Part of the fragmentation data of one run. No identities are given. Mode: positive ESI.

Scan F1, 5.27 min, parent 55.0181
51.0233 5
53.0025 46
53.0389 100
55.0181 17

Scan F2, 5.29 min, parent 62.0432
58.0103 1
62.0432 100

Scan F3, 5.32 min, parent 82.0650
53.0390 27
54.0423 100
56.9652 8
58.9980 32
64.9479 9
71.0291 40
77.0080 16
80.0344 24
80.0573 44
82.0655 35

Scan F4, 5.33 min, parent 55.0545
51.0233 2
53.0026 15
53.0138 2
53.0389 39
55.0546 100

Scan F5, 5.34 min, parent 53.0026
50.0156 1
51.0233 2
53.0026 100

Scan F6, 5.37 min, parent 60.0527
51.0378 1
54.0061 1
54.0441 1
60.0528 100

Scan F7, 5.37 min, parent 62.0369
60.8010 2
62.0369 71
62.0432 100

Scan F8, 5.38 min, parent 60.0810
54.0059 2
57.0208 1
60.0810 100

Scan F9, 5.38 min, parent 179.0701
59.0492 23
69.0335 19
72.0809 22
79.0544 32
84.9844 20
95.8655 20
102.0670 19
105.0699 88
107.0859 33
121.0649 18
132.9697 77
133.0646 84
137.0232 49
137.0598 36
150.9803 24
151.0753 57
161.0592 100
161.0960 55

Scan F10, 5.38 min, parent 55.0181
51.0233 4
53.0026 41
53.0389 100
55.0182 13

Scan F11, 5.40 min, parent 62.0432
59.5212 3
62.0432 100

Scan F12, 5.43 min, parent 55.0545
51.0233 2
53.0025 16
53.0389 37
55.0545 100

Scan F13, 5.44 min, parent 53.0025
50.0155 1
51.0233 3
53.0025 100

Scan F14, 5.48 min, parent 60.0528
60.0446 57
60.0527 100
60.0810 55

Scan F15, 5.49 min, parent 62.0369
59.5214 3
60.1297 2
62.0369 100

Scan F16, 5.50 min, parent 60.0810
54.0059 2
60.0810 100

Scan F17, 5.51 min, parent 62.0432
56.4358 2
62.0432 100

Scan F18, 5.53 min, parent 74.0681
55.9347 4
56.0579 100
74.0681 29

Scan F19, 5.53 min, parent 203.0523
120.0469 5
203.0529 100

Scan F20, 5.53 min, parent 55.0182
51.0233 4
53.0025 42
53.0389 100
55.0181 13

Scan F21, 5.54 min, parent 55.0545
51.0233 2
53.0026 16
53.0389 35
55.0546 100

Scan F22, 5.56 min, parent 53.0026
50.0155 1
51.0233 3
53.0026 100

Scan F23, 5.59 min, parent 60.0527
52.0496 1
54.0059 1
60.0527 100

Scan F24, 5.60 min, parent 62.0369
52.4669 2
59.5214 2
62.0369 100

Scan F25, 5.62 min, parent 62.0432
52.6064 2
54.7708 2
62.0432 100

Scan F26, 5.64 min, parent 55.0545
51.0233 2
53.0026 17
53.0389 38
55.0546 100

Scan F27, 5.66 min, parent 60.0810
54.0058 2
60.0810 100

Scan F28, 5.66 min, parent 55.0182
53.0026 50
53.0389 100
55.0182 16

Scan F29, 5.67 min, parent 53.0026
50.0155 1
51.0233 2
53.0026 100

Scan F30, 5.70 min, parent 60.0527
54.0058 1
54.9241 1
60.0528 100

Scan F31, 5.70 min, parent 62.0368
62.0322 14
62.0369 65
62.0432 100

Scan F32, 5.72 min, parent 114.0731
72.0809 5
72.9371 100
73.0468 6
86.0712 9
90.9477 59
91.0574 24
108.9583 17

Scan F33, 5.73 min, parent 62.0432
52.6786 1
55.1943 1
62.0432 100

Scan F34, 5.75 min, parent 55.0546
53.0026 16
53.0389 38
55.0546 100

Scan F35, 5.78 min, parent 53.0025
50.0155 1
51.0233 2
53.0026 100

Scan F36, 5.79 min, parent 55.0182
53.0026 41
53.0389 100
55.0182 14

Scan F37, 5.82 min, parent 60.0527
53.9125 1
54.0060 1
60.0527 100

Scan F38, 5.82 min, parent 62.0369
62.0322 13
62.0369 68
62.0432 100

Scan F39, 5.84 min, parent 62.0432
59.5214 1
62.0433 100

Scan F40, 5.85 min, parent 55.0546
53.0026 14
53.0390 38
55.0546 100

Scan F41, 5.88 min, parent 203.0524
54.0562 4
57.9368 5
203.0531 100

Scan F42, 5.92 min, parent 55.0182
51.0233 4
53.0025 44
53.0389 100
55.0182 16

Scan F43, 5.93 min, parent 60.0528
59.9306 1
60.0447 59
60.0528 100
60.0810 53

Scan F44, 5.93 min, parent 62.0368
59.5215 2
60.3641 2
62.0369 100

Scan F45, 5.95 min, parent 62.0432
54.5413 1
55.7848 1
57.7791 1
59.7657 2
62.0432 100

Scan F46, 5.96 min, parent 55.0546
51.0233 2
53.0026 16
53.0389 38
55.0546 100

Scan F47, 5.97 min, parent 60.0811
53.9034 1
54.0058 1
60.0810 100

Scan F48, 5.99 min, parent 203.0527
85.0363 5
88.9733 5
149.9397 5
203.0529 100

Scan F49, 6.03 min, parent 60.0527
54.0061 1
54.0221 1
55.0399 1
60.0528 100

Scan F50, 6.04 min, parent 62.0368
59.5215 3
62.0369 100

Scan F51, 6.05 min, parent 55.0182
51.0233 5
53.0026 44
53.0389 100
55.0182 14

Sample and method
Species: Homo sapiens
Sample: method: LC-MS/MS positive, data-dependent MS2 setting IE1; material: breast milk
Title: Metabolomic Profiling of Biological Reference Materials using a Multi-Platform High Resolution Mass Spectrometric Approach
